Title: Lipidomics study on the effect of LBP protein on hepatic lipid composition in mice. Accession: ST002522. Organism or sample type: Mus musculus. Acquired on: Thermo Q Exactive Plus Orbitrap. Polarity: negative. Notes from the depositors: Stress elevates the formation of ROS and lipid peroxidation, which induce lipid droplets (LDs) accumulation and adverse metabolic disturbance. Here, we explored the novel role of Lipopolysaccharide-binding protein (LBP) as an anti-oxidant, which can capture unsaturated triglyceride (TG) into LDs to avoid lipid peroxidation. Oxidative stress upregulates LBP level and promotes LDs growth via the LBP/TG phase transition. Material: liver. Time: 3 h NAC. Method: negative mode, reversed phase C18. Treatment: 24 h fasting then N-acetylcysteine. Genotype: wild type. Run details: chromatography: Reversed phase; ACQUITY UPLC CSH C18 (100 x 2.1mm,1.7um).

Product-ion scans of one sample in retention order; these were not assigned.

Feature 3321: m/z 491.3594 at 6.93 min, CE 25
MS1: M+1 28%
[301.2358 1.00],[301.2017 0.51],[151.1349 0.42],[428.3540 0.41]

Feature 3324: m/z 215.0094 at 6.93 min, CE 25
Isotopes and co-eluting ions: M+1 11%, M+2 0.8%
[215.0093 1.00],[215.1281 0.01],[215.0587 0.01],[214.9609 0.01],[214.9705 0.01],[215.0483 0.01]

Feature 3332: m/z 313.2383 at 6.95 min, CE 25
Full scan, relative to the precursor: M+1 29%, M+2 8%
[75.0076 1.00],[313.2380 0.76],[255.2324 0.31],[269.2095 0.08],[295.2297 0.07],[191.9126 0.06],[228.9677 0.05]

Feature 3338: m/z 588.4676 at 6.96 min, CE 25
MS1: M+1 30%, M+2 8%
[588.4672 1.00],[303.2330 0.04],[425.0338 0.01]

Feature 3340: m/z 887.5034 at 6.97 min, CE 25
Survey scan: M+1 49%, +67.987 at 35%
[819.5167 1.00],[281.2482 0.95],[327.2315 0.45],[301.2100 0.15],[317.2137 0.14],[283.2402 0.10],[283.2698 0.08],[152.9956 0.08],[168.0595 0.06],[329.2489 0.06],[113.0236 0.06],[318.2134 0.06],[303.9954 0.05],[284.2683 0.05],[528.6226 0.05],[327.2664 0.05],[654.4016 0.05],[729.3967 0.05]

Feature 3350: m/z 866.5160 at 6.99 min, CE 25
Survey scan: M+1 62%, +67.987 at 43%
[112.9846 1.00],[806.5371 0.37],[255.2325 0.21],[343.2271 0.19],[480.3103 0.15],[228.2695 0.08],[301.2315 0.08],[327.2322 0.07],[639.8611 0.06],[110.9381 0.06],[566.0471 0.06],[257.2895 0.06],[98.9171 0.05]

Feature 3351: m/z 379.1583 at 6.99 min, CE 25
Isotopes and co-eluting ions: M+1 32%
[379.1573 1.00],[174.9556 0.45],[116.9278 0.26],[115.9198 0.17],[301.2424 0.16],[99.9246 0.16],[301.2021 0.15],[241.8077 0.07]

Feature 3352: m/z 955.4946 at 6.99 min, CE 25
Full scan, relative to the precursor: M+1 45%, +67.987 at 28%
[819.5242 1.00],[327.2328 0.54],[301.2234 0.54],[281.2490 0.46],[283.2451 0.15],[653.7784 0.15],[621.6526 0.15],[168.0743 0.15]

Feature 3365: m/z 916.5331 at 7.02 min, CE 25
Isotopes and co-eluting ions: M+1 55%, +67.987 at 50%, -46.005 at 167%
[112.9846 1.00],[301.2164 0.12],[169.7926 0.04],[284.0111 0.04]

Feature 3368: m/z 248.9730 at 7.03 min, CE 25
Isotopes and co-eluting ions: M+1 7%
[248.9729 1.00],[112.9845 0.03],[154.9736 0.01]

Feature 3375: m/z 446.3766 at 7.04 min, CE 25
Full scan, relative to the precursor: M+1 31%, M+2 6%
[446.3765 1.00],[174.9550 0.01]

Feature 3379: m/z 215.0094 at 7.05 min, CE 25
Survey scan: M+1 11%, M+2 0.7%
[215.0093 1.00],[215.1275 0.01],[215.0587 0.01],[214.9608 0.01],[215.0481 0.01]

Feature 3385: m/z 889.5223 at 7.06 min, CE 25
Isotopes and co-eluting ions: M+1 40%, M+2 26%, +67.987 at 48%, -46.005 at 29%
[821.5336 1.00],[331.2637 0.98],[279.2330 0.92],[301.2007 0.14],[301.2391 0.11],[110.9452 0.09],[465.7621 0.08],[689.9610 0.07],[101.1290 0.06],[467.3628 0.06]

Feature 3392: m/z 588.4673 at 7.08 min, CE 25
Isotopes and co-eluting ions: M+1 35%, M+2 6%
[588.4673 1.00],[303.2329 0.02],[147.1143 0.01],[528.3088 0.01],[301.2127 0.01],[497.4700 0.01],[382.3251 0.01],[373.4094 0.01],[147.1258 0.01]

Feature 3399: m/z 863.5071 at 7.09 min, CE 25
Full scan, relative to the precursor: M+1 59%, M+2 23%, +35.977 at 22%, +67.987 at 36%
[795.5187 1.00],[281.2485 0.98],[303.2328 0.92],[305.2473 0.07],[152.9949 0.05],[795.6845 0.05],[597.3912 0.04],[675.6233 0.04],[654.2239 0.04]

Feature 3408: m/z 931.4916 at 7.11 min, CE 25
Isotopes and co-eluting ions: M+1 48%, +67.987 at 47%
[795.5185 1.00],[281.2478 0.85],[303.2322 0.83],[301.2048 0.23],[301.2454 0.16],[197.9639 0.08],[692.4207 0.08],[775.4689 0.08],[606.2919 0.07],[184.9662 0.07],[237.9360 0.06]

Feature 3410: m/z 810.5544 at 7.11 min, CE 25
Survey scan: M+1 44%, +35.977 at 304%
[810.5526 1.00],[648.5017 0.28],[303.2320 0.14],[283.2634 0.12],[241.0106 0.11],[533.4141 0.09],[723.4860 0.09],[520.4097 0.08]

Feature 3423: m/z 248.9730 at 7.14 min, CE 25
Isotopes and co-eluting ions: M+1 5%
[248.9730 1.00],[112.9848 0.02]

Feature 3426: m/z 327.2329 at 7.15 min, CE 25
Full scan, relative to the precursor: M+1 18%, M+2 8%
[327.2283 1.00],[283.2446 0.70],[227.2753 0.24],[229.1967 0.19],[301.2096 0.17],[301.2416 0.17],[181.2172 0.13],[292.3477 0.12]

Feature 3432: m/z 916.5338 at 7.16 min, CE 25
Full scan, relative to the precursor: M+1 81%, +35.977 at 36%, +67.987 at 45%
[112.9846 1.00],[323.3745 0.14],[161.1686 0.13],[110.9437 0.12]

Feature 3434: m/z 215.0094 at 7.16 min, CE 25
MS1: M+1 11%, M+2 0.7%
[215.0093 1.00],[215.1283 0.01],[215.0587 0.01],[214.9609 0.01],[215.0480 0.01],[214.9702 0.01]

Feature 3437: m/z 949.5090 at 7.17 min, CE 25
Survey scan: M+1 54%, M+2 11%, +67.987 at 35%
[881.5193 1.00],[241.0124 0.11],[255.2328 0.11],[553.2819 0.10],[327.2332 0.09],[391.2253 0.08],[152.9946 0.05],[283.2445 0.05],[301.2038 0.04],[97.9461 0.04],[301.2431 0.03],[297.0390 0.02],[770.5011 0.02],[78.9580 0.02],[279.2336 0.02],[209.0435 0.02]

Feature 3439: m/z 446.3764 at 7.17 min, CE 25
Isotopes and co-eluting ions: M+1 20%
[446.3766 1.00],[301.2073 0.05],[301.2407 0.03],[318.7795 0.03],[144.0142 0.03],[97.0354 0.02],[174.9379 0.02]

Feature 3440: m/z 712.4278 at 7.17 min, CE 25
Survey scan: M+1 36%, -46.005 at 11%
[255.2331 1.00],[301.2381 0.12],[197.0421 0.07],[168.0574 0.07],[342.7589 0.06]

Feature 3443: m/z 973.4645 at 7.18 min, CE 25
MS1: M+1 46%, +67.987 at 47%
[769.5020 1.00],[279.2329 0.66],[837.4987 0.08],[301.2235 0.07],[110.9377 0.07],[508.1429 0.07],[197.0968 0.06],[164.9940 0.06]

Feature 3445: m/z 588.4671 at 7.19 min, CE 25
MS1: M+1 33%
[588.4669 1.00],[303.2323 0.01],[147.1124 0.01],[528.3088 0.01]

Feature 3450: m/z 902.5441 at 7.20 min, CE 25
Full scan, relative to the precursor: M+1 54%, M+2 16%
[902.5456 1.00],[719.4643 0.61],[255.2328 0.40],[391.2259 0.40],[327.2328 0.34],[152.9949 0.18],[409.2352 0.15],[859.5378 0.11],[842.4982 0.10],[301.2177 0.06],[283.2430 0.06],[834.5145 0.06],[885.5201 0.05],[486.9908 0.05],[463.2162 0.05],[399.7867 0.04],[265.8937 0.04],[579.5704 0.04],[149.9118 0.04]

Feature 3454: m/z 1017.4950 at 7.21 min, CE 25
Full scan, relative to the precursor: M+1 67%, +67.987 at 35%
[881.5208 1.00],[241.0122 0.13],[255.2315 0.11],[391.2295 0.11],[327.2361 0.10],[152.9935 0.08],[887.3924 0.07],[101.0808 0.06]

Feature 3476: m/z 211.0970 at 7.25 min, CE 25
[211.0976 1.00],[167.1431 0.68],[167.1067 0.66],[138.9628 0.26],[166.9598 0.22],[193.0854 0.19],[193.2392 0.18]

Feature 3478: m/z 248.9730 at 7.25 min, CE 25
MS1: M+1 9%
[248.9730 1.00],[112.9848 0.02]

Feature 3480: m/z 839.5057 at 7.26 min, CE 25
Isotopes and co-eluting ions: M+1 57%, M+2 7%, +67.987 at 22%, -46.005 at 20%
[771.5182 1.00],[281.2485 0.91],[279.2328 0.89],[303.2326 0.28],[304.2358 0.16],[327.2316 0.11],[226.8830 0.09],[328.2375 0.09],[301.2186 0.05],[283.2432 0.04],[789.5178 0.04],[284.2459 0.03],[152.9963 0.03],[586.6519 0.03],[635.8821 0.03],[315.0864 0.03],[219.8217 0.03],[323.1178 0.03],[168.0412 0.02]

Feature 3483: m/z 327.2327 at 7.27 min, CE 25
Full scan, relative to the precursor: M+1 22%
[327.2300 1.00],[283.2429 0.55],[301.2077 0.26],[269.2116 0.15],[229.1953 0.15],[281.2531 0.14],[86.0825 0.12]

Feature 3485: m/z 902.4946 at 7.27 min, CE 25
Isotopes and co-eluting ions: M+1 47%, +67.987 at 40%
[327.2330 1.00],[834.5107 0.55],[283.2420 0.36],[719.4606 0.17],[391.2245 0.15],[255.2337 0.15],[304.2380 0.13],[301.2285 0.12],[842.5427 0.10],[299.2579 0.10],[241.0124 0.10],[524.2806 0.07],[152.9953 0.07],[303.2296 0.07],[305.2379 0.06],[404.2173 0.06],[665.7944 0.06],[165.1435 0.06],[494.8387 0.05],[482.8920 0.05],[96.9153 0.05],[100.8716 0.05]

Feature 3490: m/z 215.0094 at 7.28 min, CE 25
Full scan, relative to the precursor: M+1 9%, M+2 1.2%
[215.0093 1.00],[215.0576 0.01],[214.9597 0.01],[215.1282 0.01],[215.0483 0.01]

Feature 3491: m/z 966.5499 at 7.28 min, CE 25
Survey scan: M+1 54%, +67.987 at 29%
[112.9846 1.00],[301.2135 0.10],[718.7985 0.04],[866.3395 0.03],[780.6791 0.03],[427.2762 0.03],[80.9154 0.03],[79.9918 0.03],[579.6107 0.03],[962.9427 0.03],[327.0000 0.03],[110.9524 0.03],[106.9256 0.02]

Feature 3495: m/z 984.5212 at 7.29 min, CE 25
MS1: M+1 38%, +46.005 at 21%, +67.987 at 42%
[112.9846 1.00],[180.9721 0.08],[301.2191 0.06],[205.2319 0.06],[160.0562 0.06],[457.2909 0.05],[525.1448 0.05],[507.8266 0.05],[469.0043 0.05]

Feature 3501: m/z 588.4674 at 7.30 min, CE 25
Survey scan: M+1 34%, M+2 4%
[588.4672 1.00],[303.2321 0.02],[301.2341 0.01],[147.1130 0.01],[147.1250 0.01],[528.3080 0.01]

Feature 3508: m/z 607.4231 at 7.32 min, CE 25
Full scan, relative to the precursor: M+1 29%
[607.4222 1.00],[113.0233 0.93],[431.3915 0.42],[175.0244 0.34],[301.2073 0.26],[85.0285 0.17],[148.9383 0.13],[150.0589 0.13]

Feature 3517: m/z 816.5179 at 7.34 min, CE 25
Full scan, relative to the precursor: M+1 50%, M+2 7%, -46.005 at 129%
[816.5186 1.00],[255.2329 0.53],[391.2260 0.43],[327.2321 0.39],[283.2429 0.17],[293.2108 0.13],[301.2277 0.12],[463.2239 0.11],[152.9949 0.11],[756.5170 0.09],[279.2331 0.08],[506.2870 0.07],[194.0216 0.07],[480.3067 0.05],[151.0380 0.05],[200.9070 0.04],[112.9843 0.03]

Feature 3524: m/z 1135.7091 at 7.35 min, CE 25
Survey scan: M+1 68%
[1135.7095 1.00],[875.5342 0.40],[615.3560 0.12],[917.5377 0.11],[657.3641 0.10],[205.1596 0.05],[397.1882 0.04],[1070.8978 0.03],[929.5542 0.03],[301.2133 0.02],[101.9852 0.02]
